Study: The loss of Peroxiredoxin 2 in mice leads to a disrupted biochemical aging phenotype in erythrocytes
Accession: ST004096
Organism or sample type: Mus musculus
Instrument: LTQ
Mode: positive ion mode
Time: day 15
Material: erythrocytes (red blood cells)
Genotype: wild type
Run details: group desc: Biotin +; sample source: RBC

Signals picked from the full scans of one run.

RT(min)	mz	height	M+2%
6.24	833.7	8.4e4	-
6.24	858.9	1.9e5	24
6.24	857.1	1.7e5	-
6.24	441.3	1.1e5	-
6.25	419.1	2.1e6	6
6.25	853.1	5.1e5	-
6.25	829.1	3.2e5	-
6.25	435.9	2.4e5	-
6.25	434.3	1.5e5	-
6.25	858.4	1.3e5	-
6.25	825.4	9.5e4	-
6.26	435.1	3.4e5	-
6.26	102.2	2.9e5	-
6.26	806.4	1.6e5	-
6.26	411.7	1.5e5	-
6.26	852.2	1.2e5	-
6.26	827.7	9.2e4	-
6.26	477.9	8.8e4	-
6.26	650.2	8.1e4	-
6.27	764.3	2.4e5	13
6.27	155.1	7.8e4	-
6.27	391.1	2.0e5	10
6.27	196.8	2.0e5	-
6.28	101.2	1.1e5	-
6.28	194.3	7.7e4	-
6.28	164.9	3.8e5	-
6.29	805.7	8.4e4	-
6.30	204.7	3.4e5	-
6.31	394.4	1.8e5	-
6.32	246.0	2.5e5	10
6.32	229.1	1.1e5	-
6.32	198.1	1.8e5	-
6.32	245.3	9.5e4	-
6.32	203.0	8.2e4	-
6.33	354.2	4.5e5	-
6.33	204.1	8.9e4	-
6.34	411.3	1.7e5	-
6.37	324.3	2.3e5	-
6.37	336.8	1.7e5	-
6.37	152.1	8.2e4	-
6.37	202.0	7.6e4	-
6.41	195.8	6.5e5	-
6.42	151.1	1.8e5	-
6.42	164.0	1.4e5	-
6.42	150.1	8.2e4	-
6.42	168.1	7.5e4	-
6.43	185.1	7.7e4	-
6.44	195.2	1.1e5	-
6.45	169.1	1.1e5	-
6.49	135.1	2.1e5	-
6.50	182.1	9.4e4	-
6.54	195.2	9.5e4	-
6.58	123.1	1.3e5	-
6.63	209.8	9.2e4	-
6.84	148.1	7.6e4	-
6.95	148.1	1.4e5	-
7.06	148.1	3.0e5	-
7.06	147.1	1.1e5	-
7.06	105.1	8.5e4	-
7.16	148.1	1.0e5	-
